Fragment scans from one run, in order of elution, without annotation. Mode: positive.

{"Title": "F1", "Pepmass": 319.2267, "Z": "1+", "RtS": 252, "peaks": [[319.2261,999],[57.0706,830],[85.0652,717],[159.1168,559],[151.1118,539],[301.2162,331],[157.1014,312],[127.0754,277],[199.1476,276],[283.2056,267],[107.0857,260],[119.0854,251],[121.1016,249],[105.0703,236]]}

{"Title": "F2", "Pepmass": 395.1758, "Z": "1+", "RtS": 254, "peaks": [[98.0967,999],[311.1169,490],[187.0365,184],[182.1537,174],[65.0692,57],[312.1203,38],[395.1744,29],[99.0998,28],[57.0704,15],[294.0896,14],[183.1566,13],[231.1348,12],[85.0653,11],[188.0412,11]]}

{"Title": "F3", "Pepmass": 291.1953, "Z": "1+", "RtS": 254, "peaks": [[135.0803,999],[109.0649,420],[57.0342,258],[107.0856,253],[81.0704,246],[119.0857,220],[145.1009,219],[131.0855,219],[93.0701,195],[79.0547,193],[161.0959,183],[105.0703,175],[91.0546,167],[67.0547,163]]}

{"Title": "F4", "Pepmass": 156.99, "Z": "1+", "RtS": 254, "peaks": [[125.0026,999],[106.9922,960],[115.9642,770],[97.0079,310],[74.9380,230],[78.9975,184],[133.9746,122],[92.9484,75],[126.9554,34],[102.0915,31],[72.9377,24],[110.0714,24],[53.9398,23],[113.9639,22]]}

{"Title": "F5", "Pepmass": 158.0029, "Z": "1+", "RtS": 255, "peaks": [[106.9921,999],[125.0025,839],[128.9507,255],[97.0079,250],[55.9351,191],[78.9975,190],[115.9642,156],[135.9452,123],[117.9595,99],[74.9381,62],[146.9612,60],[90.9480,42],[102.0916,41],[107.9506,40]]}

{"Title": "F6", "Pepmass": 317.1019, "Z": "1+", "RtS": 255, "peaks": [[177.0544,999],[167.0338,811],[317.1011,116],[193.0491,77],[163.0384,72],[178.0575,61],[145.0285,49],[137.0596,49],[201.0539,43],[168.0376,37],[149.0600,30],[185.0441,28],[125.0234,24],[219.0645,24]]}

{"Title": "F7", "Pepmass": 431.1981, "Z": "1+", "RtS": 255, "peaks": [[220.0865,999],[431.1970,778],[313.1441,528],[237.1129,246],[195.0910,88],[221.0904,82],[314.1479,75],[238.1150,21],[89.0602,13],[107.0854,12],[119.0601,10]]}

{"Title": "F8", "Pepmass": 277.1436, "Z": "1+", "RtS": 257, "peaks": [[231.1378,999],[189.0910,538],[241.1222,506],[165.0909,484],[217.1219,433],[259.1328,383],[203.1066,370],[215.1066,333],[93.0703,288],[151.0754,264],[189.1272,260],[213.1275,260],[226.0984,201],[203.1430,163]]}

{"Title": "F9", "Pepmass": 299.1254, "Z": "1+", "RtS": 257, "peaks": [[299.1251,999],[240.2320,111],[81.0704,78],[107.0859,69],[88.8901,56]]}

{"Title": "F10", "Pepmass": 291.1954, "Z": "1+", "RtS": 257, "peaks": [[135.0806,999],[109.0651,661],[81.0704,559],[119.0857,470],[147.0804,416],[107.0859,349],[145.1013,342],[79.0548,339],[93.0702,336],[64.0567,312],[131.0855,302],[105.0704,273],[67.0548,272],[117.0701,244]]}

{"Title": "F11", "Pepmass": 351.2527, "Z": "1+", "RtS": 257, "peaks": [[147.1167,999],[259.2054,979],[133.1012,846],[93.0702,802],[119.0857,714],[107.0857,676],[81.0704,619],[135.1169,618],[161.1324,599],[121.1013,550],[105.0701,522],[95.0858,497],[79.0547,470],[67.0548,429]]}

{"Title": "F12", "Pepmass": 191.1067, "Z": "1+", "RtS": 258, "peaks": [[191.1066,999],[135.0805,309],[163.1118,202],[173.0960,175],[176.0829,114],[145.1012,106],[105.9634,87],[64.0527,73],[111.0443,54],[107.0859,45],[163.0275,43],[150.9512,40],[61.0112,37],[121.0648,37]]}

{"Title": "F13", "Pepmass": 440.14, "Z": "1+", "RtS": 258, "peaks": [[147.0440,999],[148.0474,152],[111.0443,107],[119.0493,91],[91.0546,20]]}

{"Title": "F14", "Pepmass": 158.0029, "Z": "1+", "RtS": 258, "peaks": [[106.9922,999],[125.0026,884],[97.0080,261],[128.9508,239],[78.9975,191],[55.9351,181],[115.9643,177],[135.9454,119],[117.9597,118],[74.9381,66],[146.9613,54],[90.9481,45],[102.0917,41],[107.9507,37]]}

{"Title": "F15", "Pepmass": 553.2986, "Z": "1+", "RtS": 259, "peaks": [[553.2979,999],[331.0994,177],[443.2234,121],[185.0426,79],[391.2448,79],[387.1626,72],[345.1143,55],[201.0368,32],[275.0737,29],[535.2860,22],[259.0794,21],[157.0470,18],[317.1970,17],[497.7933,16]]}

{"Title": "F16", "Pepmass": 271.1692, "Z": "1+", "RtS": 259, "peaks": [[159.0804,999],[271.1690,720],[185.0961,102],[173.0966,77],[104.0709,72],[135.0804,67],[160.0844,64],[215.1431,63],[117.0700,61],[57.0341,55],[253.1580,54],[145.1015,54],[67.0548,52],[81.0704,52]]}

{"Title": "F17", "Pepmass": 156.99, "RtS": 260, "peaks": [[125.0026,999],[106.9922,928],[115.9643,753],[97.0079,307],[74.9381,238],[78.9975,175],[133.9746,128],[92.9485,68],[126.9554,34],[113.9639,29],[53.9398,27],[102.0916,23],[110.0717,23],[130.0079,23]]}

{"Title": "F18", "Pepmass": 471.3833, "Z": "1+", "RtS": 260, "peaks": [[149.1323,999],[135.1168,886],[95.0858,856],[121.1013,853],[147.1169,638],[159.1166,565],[161.1322,545],[109.1015,539],[107.0858,520],[83.0497,466],[111.0808,441],[81.0703,435],[133.1013,433],[119.0856,393]]}

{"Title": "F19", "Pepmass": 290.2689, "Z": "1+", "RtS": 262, "peaks": [[242.2475,999],[290.2685,798],[74.0606,186],[122.0814,161],[57.0706,158],[88.0761,137],[58.0658,125],[56.0502,121],[119.0855,99],[135.0806,90],[81.0701,83],[243.2510,82],[118.0863,81],[145.1008,75]]}

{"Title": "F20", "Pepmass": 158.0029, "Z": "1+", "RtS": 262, "peaks": [[106.9921,999],[125.0025,935],[97.0079,284],[128.9507,245],[78.9975,196],[55.9351,195],[115.9642,179],[135.9452,129],[117.9596,119],[74.9380,64],[146.9612,59],[90.9480,48],[76.9334,41],[102.0916,40]]}

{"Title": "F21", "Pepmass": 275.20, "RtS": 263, "peaks": [[275.2001,999],[133.1012,897],[147.1167,719],[119.0857,696],[105.0701,660],[173.1324,642],[95.0859,623],[159.1166,499],[145.1012,481],[93.0703,431],[107.0857,426],[121.1014,405],[91.0545,389],[81.0703,361]]}

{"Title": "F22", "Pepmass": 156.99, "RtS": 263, "peaks": [[125.0025,999],[106.9922,958],[115.9642,753],[97.0079,290],[74.9380,223],[78.9975,163],[133.9746,126],[92.9484,71],[126.9554,35],[142.0778,26],[102.0914,26],[130.0079,24],[110.0715,24],[53.9398,23]]}

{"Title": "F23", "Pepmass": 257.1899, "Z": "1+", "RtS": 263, "peaks": [[121.1013,999],[257.1897,520],[199.1480,390],[173.1324,240],[157.1010,183],[145.1011,173],[135.0804,169],[159.1167,150],[107.0858,149],[119.0857,147],[143.0854,140],[239.1794,132],[213.1636,127],[95.0858,124]]}

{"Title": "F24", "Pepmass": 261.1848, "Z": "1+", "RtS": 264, "peaks": [[147.1167,999],[119.0857,583],[105.0701,559],[121.1013,346],[261.1838,328],[81.0704,312],[145.1011,280],[107.0856,277],[201.1638,249],[95.0860,210],[159.1167,189],[93.0703,180],[161.1325,176],[55.0549,159]]}

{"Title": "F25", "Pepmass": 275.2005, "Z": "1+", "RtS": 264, "peaks": [[235.1690,999],[173.1323,543],[133.1012,395],[95.0859,380],[121.1013,349],[119.0857,346],[159.1168,345],[107.0857,286],[93.0703,256],[105.0702,253],[145.1012,250],[147.1167,250],[275.2001,247],[157.1013,221]]}

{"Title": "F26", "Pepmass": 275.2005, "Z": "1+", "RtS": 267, "peaks": [[133.1010,999],[105.0700,878],[147.1168,806],[275.1998,773],[119.0856,745],[173.1326,516],[145.1009,483],[107.0856,452],[159.1168,452],[95.0858,446],[93.0704,393],[121.1009,375],[91.0548,371],[131.0852,355]]}

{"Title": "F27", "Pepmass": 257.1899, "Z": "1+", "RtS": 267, "peaks": [[121.1011,999],[257.1897,579],[199.1477,476],[173.1324,330],[234.9521,306],[157.1009,300],[145.1014,292],[159.1173,256],[197.9747,238],[119.0855,219],[206.9176,219],[171.1165,213],[135.0805,210],[183.1169,205]]}

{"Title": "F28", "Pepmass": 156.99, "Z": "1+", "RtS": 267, "peaks": [[125.0025,999],[106.9921,959],[115.9641,779],[97.0079,296],[74.9380,240],[78.9975,172],[133.9745,125],[92.9484,76],[126.9554,33],[102.0915,28],[72.9376,22],[63.0027,21],[53.9397,21],[113.9638,19]]}

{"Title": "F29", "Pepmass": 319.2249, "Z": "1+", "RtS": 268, "peaks": [[319.2235,999],[255.2098,43],[61.0111,40],[81.0700,38],[89.0598,31],[109.1016,30],[119.0853,28],[107.0857,27],[57.0703,26],[93.0699,26],[133.1013,24],[63.9504,20],[97.0248,20],[121.1011,19]]}

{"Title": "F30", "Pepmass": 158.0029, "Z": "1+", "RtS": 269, "peaks": [[106.9921,999],[125.0025,889],[97.0079,276],[128.9507,221],[78.9975,180],[115.9642,179],[55.9351,175],[117.9596,128],[135.9453,109],[74.9380,71],[146.9612,51],[76.9335,39],[107.9506,37],[90.9480,36]]}

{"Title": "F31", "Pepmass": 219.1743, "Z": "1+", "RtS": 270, "peaks": [[119.0856,999],[219.1741,688],[57.0706,568],[85.0651,344],[134.9562,328],[192.9619,312],[201.1639,283],[150.9507,255],[159.1166,250],[145.1009,239],[121.1012,235],[159.0068,222],[81.0703,183],[105.0701,178]]}

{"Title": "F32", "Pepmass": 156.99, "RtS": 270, "peaks": [[125.0026,999],[106.9922,963],[115.9642,833],[97.0079,307],[74.9380,256],[78.9975,177],[133.9746,132],[92.9485,83],[126.9556,29],[102.0917,27],[113.9637,25],[130.0080,23],[63.0027,23],[53.9398,22]]}

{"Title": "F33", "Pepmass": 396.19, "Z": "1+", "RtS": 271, "peaks": [[98.0968,999],[311.1170,450],[396.1862,218],[182.1540,131],[312.1198,110],[99.1003,67],[81.0704,23],[380.1584,22],[95.0859,22],[57.0706,22],[183.1555,21],[107.0857,16],[121.1013,16],[214.0269,14]]}

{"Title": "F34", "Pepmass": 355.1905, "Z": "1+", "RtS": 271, "peaks": [[151.0753,999],[340.1667,314],[177.0909,209],[165.0910,159],[163.0753,142],[136.0519,82],[147.0804,74],[137.0599,61],[191.1068,57],[152.0786,51],[341.1701,44],[189.0909,44],[203.1064,36],[150.0674,34]]}

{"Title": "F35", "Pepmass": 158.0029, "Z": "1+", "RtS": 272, "peaks": [[106.9922,999],[125.0026,851],[97.0080,265],[115.9643,214],[128.9508,214],[78.9975,187],[55.9351,152],[117.9597,147],[135.9453,95],[74.9381,91],[146.9612,47],[76.9335,43],[102.0916,38],[90.9481,34]]}

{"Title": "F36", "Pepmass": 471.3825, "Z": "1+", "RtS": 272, "peaks": [[135.1168,999],[149.1325,985],[95.0859,751],[147.1166,735],[121.1014,691],[109.1014,622],[107.0858,604],[161.1324,521],[83.0496,491],[159.1167,479],[119.0856,468],[133.1012,434],[81.0704,429],[111.0807,426]]}

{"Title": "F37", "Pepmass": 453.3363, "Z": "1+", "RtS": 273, "peaks": [[95.0858,999],[107.0858,744],[121.1012,743],[201.1635,726],[119.0857,669],[189.1636,658],[109.1014,613],[133.1011,565],[147.1166,544],[159.1166,501],[145.1011,496],[187.1476,464],[81.0703,447],[161.1323,412]]}

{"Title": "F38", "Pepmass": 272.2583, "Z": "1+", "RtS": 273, "peaks": [[272.2580,999],[104.0708,458],[58.0658,271],[100.0760,267],[57.0705,138],[71.0860,89],[85.1016,49],[254.2476,26],[102.0552,24],[135.0798,13],[145.1012,12],[109.1019,12],[157.1007,11],[107.0855,11]]}

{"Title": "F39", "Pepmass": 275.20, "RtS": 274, "peaks": [[133.1011,999],[275.1997,655],[105.0700,629],[147.1167,622],[119.0856,567],[91.0546,402],[81.0702,304],[95.0859,303],[93.0703,274],[107.0857,267],[67.0548,251],[145.1009,244],[69.0704,206],[79.0547,190]]}

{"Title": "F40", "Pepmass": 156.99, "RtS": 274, "peaks": [[125.0025,999],[115.9642,953],[106.9922,949],[97.0079,306],[74.9380,271],[78.9975,195],[133.9746,159],[92.9484,93],[126.9556,28],[102.0916,24],[130.0079,23],[113.9638,23],[72.9376,22],[53.9398,21]]}

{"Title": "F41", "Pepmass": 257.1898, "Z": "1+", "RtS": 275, "peaks": [[121.1012,999],[257.1896,434],[199.1480,407],[145.1008,277],[173.1322,216],[157.1011,186],[135.0804,172],[107.0857,171],[109.1011,171],[159.1167,169],[119.0856,165],[131.0854,149],[143.0853,146],[239.1787,143]]}

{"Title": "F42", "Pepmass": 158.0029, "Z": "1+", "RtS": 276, "peaks": [[106.9922,999],[125.0025,929],[97.0079,288],[128.9508,216],[115.9642,215],[78.9975,199],[55.9351,172],[117.9596,137],[135.9453,111],[74.9381,80],[146.9612,61],[76.9335,48],[90.9480,39],[102.0916,38]]}

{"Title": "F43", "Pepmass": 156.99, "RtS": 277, "peaks": [[125.0026,999],[106.9922,912],[115.9642,880],[97.0079,306],[74.9380,257],[78.9975,159],[133.9746,158],[92.9485,88],[126.9554,32],[113.9637,24],[72.9377,21],[102.0916,21],[53.9397,21],[110.0716,20]]}

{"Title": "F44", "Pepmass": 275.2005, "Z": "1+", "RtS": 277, "peaks": [[133.1013,999],[105.0701,873],[275.2000,862],[147.1169,829],[119.0857,821],[91.0546,458],[81.0704,410],[95.0859,363],[145.1009,359],[93.0703,351],[107.0857,325],[63.8994,288],[159.1168,281],[69.0704,273]]}

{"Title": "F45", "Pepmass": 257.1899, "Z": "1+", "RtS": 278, "peaks": [[257.1896,999],[145.1011,808],[159.1166,780],[173.1322,582],[105.0337,572],[131.0854,569],[157.1010,548],[121.1013,527],[183.1163,439],[234.9507,430],[171.1164,402],[199.1480,393],[239.1788,383],[197.9744,358]]}

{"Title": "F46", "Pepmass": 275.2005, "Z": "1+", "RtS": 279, "peaks": [[133.1012,999],[119.0857,878],[105.0702,844],[275.2000,730],[147.1167,723],[81.0703,545],[91.0546,492],[93.0703,386],[67.0548,376],[95.0858,362],[107.0858,343],[69.0704,311],[159.1166,279],[145.1012,269]]}

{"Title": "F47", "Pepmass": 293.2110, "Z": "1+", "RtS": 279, "peaks": [[81.0704,999],[95.0859,428],[109.0651,400],[119.0857,394],[133.1012,370],[93.0702,340],[105.0702,330],[67.0549,329],[275.2002,326],[109.1014,302],[121.1013,285],[79.0547,277],[107.0858,267],[69.0705,250]]}

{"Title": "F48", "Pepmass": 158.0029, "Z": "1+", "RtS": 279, "peaks": [[106.9922,999],[125.0026,933],[97.0080,280],[115.9643,221],[128.9508,203],[78.9975,187],[117.9597,153],[55.9351,148],[135.9453,103],[74.9381,81],[146.9613,51],[76.9335,45],[102.0917,41],[90.9481,37]]}

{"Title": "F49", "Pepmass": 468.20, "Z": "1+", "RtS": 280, "peaks": [[105.0338,999],[224.1069,439],[407.1727,387],[468.1976,263],[408.1760,253],[225.1104,130],[106.0371,116],[274.0841,92],[385.1908,81],[386.1943,60],[117.0700,47],[264.1380,46],[91.0545,30],[162.0911,29]]}

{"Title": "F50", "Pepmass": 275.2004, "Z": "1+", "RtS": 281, "peaks": [[91.0546,999],[133.1013,711],[275.2005,635],[105.0702,586],[117.0701,518],[147.1169,469],[119.0857,461],[105.0338,452],[173.1324,308],[145.1012,295],[81.0704,275],[159.1167,268],[93.0702,250],[107.0860,241]]}

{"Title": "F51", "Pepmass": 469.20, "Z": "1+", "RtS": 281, "peaks": [[105.0337,999],[408.1759,594],[225.1101,340],[106.0371,316],[224.1069,252],[469.2002,194],[409.1795,159],[386.1942,145],[275.0874,73],[407.1725,68],[63.9481,62],[117.0699,53],[226.1134,47],[265.1406,37]]}

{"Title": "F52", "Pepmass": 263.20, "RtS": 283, "peaks": [[149.1325,999],[91.0547,646],[121.1013,509],[107.0858,499],[81.0704,410],[117.0701,392],[93.0703,357],[135.1168,347],[212.0726,329],[95.0859,266],[105.0338,250],[109.1014,173],[147.1166,150],[98.9756,143]]}

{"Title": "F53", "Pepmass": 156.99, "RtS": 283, "peaks": [[125.0027,999],[115.9643,929],[106.9923,920],[97.0080,313],[74.9381,267],[78.9976,172],[133.9747,167],[92.9485,85],[110.0716,25],[102.0917,23],[126.9555,22],[113.9639,21],[130.0078,21],[72.9376,18]]}

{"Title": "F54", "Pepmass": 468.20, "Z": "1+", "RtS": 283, "peaks": [[105.0338,999],[224.1068,425],[407.1726,409],[468.1971,250],[408.1758,236],[225.1102,142],[106.0373,125],[385.1896,91],[274.0828,82],[386.1943,66],[264.1386,60],[117.0701,41],[409.1796,32],[105.0699,13]]}

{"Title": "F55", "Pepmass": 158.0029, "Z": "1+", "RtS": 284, "peaks": [[106.9922,999],[125.0026,933],[97.0080,280],[115.9643,232],[128.9508,194],[78.9975,187],[55.9351,157],[117.9597,154],[135.9453,95],[74.9381,89],[146.9613,49],[76.9335,46],[102.0917,39],[107.9507,35]]}

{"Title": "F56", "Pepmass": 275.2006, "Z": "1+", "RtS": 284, "peaks": [[133.1011,999],[105.0702,688],[119.0857,677],[275.2003,574],[147.1167,466],[91.0546,435],[81.0703,401],[107.0858,304],[95.0859,262],[93.0702,259],[145.1011,216],[67.0548,215],[79.0547,209],[131.0854,208]]}

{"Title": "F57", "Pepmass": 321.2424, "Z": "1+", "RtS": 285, "peaks": [[135.0803,999],[107.0857,439],[321.2406,373],[81.0703,308],[95.0858,305],[109.1014,294],[123.1170,290],[121.1013,281],[149.1323,229],[135.1163,184],[153.0907,174],[137.0956,171],[111.0806,155],[149.0960,149]]}

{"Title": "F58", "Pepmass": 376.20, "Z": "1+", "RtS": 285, "peaks": [[358.1956,999],[376.2016,716],[359.1988,585],[211.0784,412],[57.0705,251],[319.1353,192],[343.1721,157],[155.0156,100],[360.1961,85],[212.0819,85],[320.1385,78],[344.1757,72],[302.1332,51],[127.0210,35]]}

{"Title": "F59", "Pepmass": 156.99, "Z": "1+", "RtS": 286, "peaks": [[125.0026,999],[115.9642,977],[106.9922,914],[97.0079,305],[74.9380,291],[78.9975,176],[133.9746,159],[92.9485,96],[102.0915,29],[126.9555,27],[72.9376,25],[110.0715,22],[130.0078,20],[113.9639,20]]}

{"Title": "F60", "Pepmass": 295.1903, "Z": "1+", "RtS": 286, "peaks": [[85.0288,999],[101.0236,689],[221.1168,602],[57.0706,599],[175.1113,477],[223.1117,443],[193.1221,409],[139.1116,367],[133.1012,223],[83.0859,185],[165.0545,181],[121.1010,178],[95.0858,172],[234.9877,165]]}

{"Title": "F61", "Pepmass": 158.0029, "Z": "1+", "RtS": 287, "peaks": [[106.9921,999],[125.0025,969],[97.0079,306],[115.9642,269],[78.9974,195],[117.9596,177],[128.9507,177],[55.9350,146],[74.9380,94],[135.9452,93],[76.9334,55],[146.9611,50],[133.9745,46],[102.0916,46]]}

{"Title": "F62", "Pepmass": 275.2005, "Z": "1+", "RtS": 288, "peaks": [[133.1011,999],[119.0856,741],[105.0701,724],[275.2001,616],[147.1167,599],[91.0545,502],[81.0703,402],[95.0859,340],[93.0701,283],[107.0856,270],[145.1010,265],[131.0853,220],[159.1169,217],[121.1013,216]]}

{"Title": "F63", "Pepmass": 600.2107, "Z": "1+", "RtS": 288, "peaks": [[242.0419,999],[363.0946,960],[238.1222,497],[213.0631,409],[364.0978,122],[117.0701,107],[105.0336,100],[122.0599,74],[186.0521,70],[243.0460,68],[144.0419,58],[96.0058,44],[335.1008,39],[239.1250,27]]}

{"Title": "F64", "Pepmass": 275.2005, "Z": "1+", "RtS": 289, "peaks": [[133.1011,999],[105.0700,954],[119.0856,764],[147.1166,663],[91.0545,516],[81.0703,500],[275.2000,465],[93.0702,460],[107.0857,405],[95.0858,368],[121.1011,316],[145.1011,314],[67.0548,308],[131.0856,292]]}

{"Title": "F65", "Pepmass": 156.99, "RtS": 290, "peaks": [[115.9642,999],[125.0026,910],[106.9922,876],[74.9380,298],[97.0079,271],[133.9746,168],[78.9975,149],[92.9485,99],[102.0915,26],[110.0716,22],[126.9556,22],[64.0636,21],[142.0776,20],[113.9639,20]]}

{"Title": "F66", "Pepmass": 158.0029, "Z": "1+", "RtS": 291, "peaks": [[106.9923,999],[125.0027,922],[97.0080,282],[115.9643,258],[78.9976,186],[128.9509,179],[117.9597,169],[55.9351,139],[74.9381,87],[135.9454,79],[76.9335,56],[146.9612,43],[133.9746,41],[102.0917,41]]}

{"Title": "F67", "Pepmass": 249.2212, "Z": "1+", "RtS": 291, "peaks": [[85.0653,999],[149.1324,807],[249.2211,651],[121.1013,559],[95.0859,526],[81.0704,519],[135.1168,423],[107.0858,407],[93.0703,301],[109.1014,273],[123.1170,245],[231.2106,220],[69.0705,213],[163.1482,201]]}

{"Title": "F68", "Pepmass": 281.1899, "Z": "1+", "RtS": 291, "peaks": [[225.1273,999],[211.1117,896],[281.1898,867],[239.1428,479],[199.1117,470],[173.0961,455],[95.0859,391],[197.0961,373],[187.1117,294],[197.1324,242],[185.0959,218],[109.1015,217],[107.0858,189],[161.0959,177]]}

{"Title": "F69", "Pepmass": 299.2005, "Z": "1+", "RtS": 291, "peaks": [[199.1117,999],[147.0804,792],[213.1273,570],[211.1117,568],[201.1273,452],[173.0961,379],[187.1117,370],[225.1273,277],[281.1900,273],[299.2004,229],[239.1426,175],[184.0884,166],[57.0706,140],[83.0860,139]]}

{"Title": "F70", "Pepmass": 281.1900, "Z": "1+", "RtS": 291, "peaks": [[211.1116,999],[225.1273,971],[281.1899,799],[239.1427,524],[173.0961,482],[199.1117,471],[95.0859,440],[197.0961,403],[187.1117,300],[226.1310,297],[212.1156,295],[109.1014,262],[197.1323,236],[161.0961,227]]}

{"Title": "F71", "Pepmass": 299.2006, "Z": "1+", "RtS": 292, "peaks": [[199.1116,999],[147.0804,925],[211.1116,700],[213.1272,568],[187.1116,450],[201.1274,444],[173.0961,437],[225.1271,295],[200.1151,273],[281.1900,228],[299.2003,209],[212.1154,202],[148.0836,192],[184.0883,189]]}

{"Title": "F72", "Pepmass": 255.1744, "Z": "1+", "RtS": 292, "peaks": [[199.1117,999],[255.1741,607],[213.1273,525],[185.0960,245],[83.0860,244],[171.0804,217],[69.0705,211],[184.0883,207],[200.1158,136],[198.1037,128],[173.0959,120],[212.1194,101],[226.1348,94],[171.1168,87]]}

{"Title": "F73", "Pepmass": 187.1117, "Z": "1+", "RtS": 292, "peaks": [[187.1118,999],[159.0805,444],[172.0882,325],[158.0726,224],[159.1167,164],[131.0857,143],[145.0649,73],[169.1011,64],[145.1013,59],[88.0221,58],[79.0548,43],[55.9352,42],[105.9352,42],[141.0701,38]]}

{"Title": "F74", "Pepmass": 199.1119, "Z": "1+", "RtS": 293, "peaks": [[199.1116,999],[184.0882,597],[171.1167,177],[156.0934,139],[171.0804,103],[143.0855,101],[181.1011,81],[74.0970,65],[125.0026,64],[158.0725,62],[157.1013,58],[185.0918,54],[128.9511,47],[106.9923,38]]}

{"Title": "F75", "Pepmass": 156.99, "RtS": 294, "peaks": [[115.9643,999],[125.0026,805],[106.9922,736],[74.9381,294],[97.0080,244],[133.9747,157],[78.9975,131],[92.9485,95],[102.0917,21],[126.9556,21],[72.9378,19],[110.0715,19],[116.9726,18],[130.0079,17]]}

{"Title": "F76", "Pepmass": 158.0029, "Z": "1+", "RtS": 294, "peaks": [[125.0025,999],[106.9922,959],[97.0079,297],[115.9642,291],[117.9596,203],[128.9507,190],[78.9975,172],[55.9351,145],[74.9380,112],[135.9453,81],[76.9334,66],[133.9747,48],[146.9612,44],[102.0916,41]]}

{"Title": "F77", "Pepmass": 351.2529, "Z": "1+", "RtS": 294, "peaks": [[93.0702,999],[259.2052,936],[133.1011,881],[147.1166,770],[135.1167,721],[107.0858,691],[119.0856,611],[81.0702,600],[161.1322,584],[121.1013,572],[79.0546,511],[149.1324,499],[95.0858,463],[67.0548,434]]}

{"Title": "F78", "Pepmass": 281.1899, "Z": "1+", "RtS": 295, "peaks": [[225.1269,999],[281.1892,913],[211.1115,704],[173.0957,483],[239.1426,470],[95.0858,454],[199.1113,414],[197.0960,371],[109.1014,300],[187.1115,291],[185.0959,249],[197.1321,231],[83.0860,183],[161.0958,178]]}

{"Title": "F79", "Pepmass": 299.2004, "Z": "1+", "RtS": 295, "peaks": [[199.1116,999],[147.0804,716],[213.1271,568],[211.1114,489],[173.0957,484],[299.2001,437],[201.1272,432],[187.1113,405],[281.1891,330],[225.1272,329],[121.1012,240],[81.0705,233],[57.0706,207],[109.1013,199]]}

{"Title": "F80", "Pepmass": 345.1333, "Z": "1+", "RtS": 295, "peaks": [[195.0650,999],[257.1167,195],[191.0700,150],[196.0682,44],[81.0704,34],[95.0859,32],[270.0886,30],[285.1118,30],[241.2356,27],[109.1012,27],[254.0940,23],[93.0704,15],[145.1012,15],[119.0857,14]]}

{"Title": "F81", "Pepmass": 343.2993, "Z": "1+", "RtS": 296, "peaks": [[95.0859,999],[109.1015,723],[123.1169,684],[81.0703,672],[189.1637,626],[107.0858,522],[93.0703,520],[121.1013,520],[175.1480,443],[135.1169,413],[149.1325,393],[240.2319,376],[133.1012,370],[147.1167,360]]}

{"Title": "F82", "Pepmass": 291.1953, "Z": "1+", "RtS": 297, "peaks": [[291.1952,999],[135.0801,296],[71.0861,287],[81.0704,253],[57.0342,233],[99.0806,227],[93.0703,211],[109.0650,199],[95.0857,195],[145.1011,176],[107.0858,166],[119.0855,148],[175.1120,144],[131.0853,133]]}

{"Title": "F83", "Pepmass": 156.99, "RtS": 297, "peaks": [[115.9643,999],[125.0026,836],[106.9922,823],[74.9381,305],[97.0079,252],[133.9746,183],[78.9975,161],[92.9485,102],[102.0917,24],[110.0716,22],[130.0078,20],[113.9639,19],[126.9556,18],[53.9398,18]]}

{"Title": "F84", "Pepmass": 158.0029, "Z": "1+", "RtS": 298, "peaks": [[106.9922,999],[125.0026,992],[97.0079,300],[115.9642,273],[117.9596,195],[78.9975,189],[128.9508,174],[55.9351,123],[74.9381,105],[135.9453,82],[76.9335,58],[146.9611,48],[133.9746,47],[102.0916,45]]}

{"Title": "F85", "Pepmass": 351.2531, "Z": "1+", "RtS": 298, "peaks": [[259.2055,999],[147.1168,857],[133.1012,851],[93.0703,794],[119.0857,732],[121.1012,694],[161.1324,677],[105.0701,643],[135.1168,641],[107.0858,604],[81.0704,509],[95.0859,463],[67.0549,462],[145.1013,412]]}

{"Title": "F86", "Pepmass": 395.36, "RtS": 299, "peaks": [[98.0967,999],[197.2011,688],[311.1169,517],[377.3522,266],[395.3620,232],[182.1537,154],[312.1199,65],[378.3571,49],[198.2042,48],[81.0703,39],[180.1746,37],[198.1849,35],[57.0705,34],[121.1013,34]]}

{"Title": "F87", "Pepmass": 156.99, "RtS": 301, "peaks": [[115.9642,999],[125.0025,849],[106.9921,823],[74.9380,294],[97.0079,252],[133.9745,172],[78.9975,151],[92.9484,97],[142.0777,34],[110.0715,24],[102.0915,22],[130.0078,19],[63.0028,17],[126.9553,17]]}

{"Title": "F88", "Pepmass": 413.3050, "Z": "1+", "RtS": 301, "peaks": [[95.0859,999],[147.1168,917],[109.1014,737],[107.0858,654],[149.1321,643],[161.1324,629],[121.1012,601],[133.1011,484],[119.0857,471],[159.1167,452],[145.1011,426],[105.0699,385],[135.1169,377],[81.0703,368]]}

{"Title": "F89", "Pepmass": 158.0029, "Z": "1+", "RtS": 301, "peaks": [[125.0026,999],[106.9922,946],[115.9643,308],[97.0080,305],[117.9597,221],[78.9975,179],[128.9508,156],[55.9351,118],[74.9381,116],[135.9454,74],[76.9335,69],[133.9747,58],[146.9613,45],[102.0917,42]]}

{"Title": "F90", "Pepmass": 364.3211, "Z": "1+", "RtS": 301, "peaks": [[91.0546,999],[256.2632,539],[272.2581,352],[364.3207,274],[242.2476,129],[88.0761,83],[118.0864,58],[257.2664,51],[102.0916,47],[92.0580,42],[273.2612,34],[254.2475,34],[86.0605,27],[212.2374,22]]}

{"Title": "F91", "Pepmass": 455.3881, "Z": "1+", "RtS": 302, "peaks": [[95.0859,999],[109.1014,819],[123.1169,807],[121.1012,597],[107.0858,593],[175.1480,561],[149.1325,539],[81.0703,539],[161.1324,490],[135.1168,466],[147.1167,440],[217.1951,402],[119.0857,373],[133.1012,327]]}

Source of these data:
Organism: Euphorbiaceae
MS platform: Q-Exactive Plus
Preparation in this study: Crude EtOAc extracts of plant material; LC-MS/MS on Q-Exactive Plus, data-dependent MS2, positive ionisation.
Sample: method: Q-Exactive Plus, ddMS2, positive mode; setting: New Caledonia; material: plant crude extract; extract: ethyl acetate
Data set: New Caledonian Euphorbiaceae part2
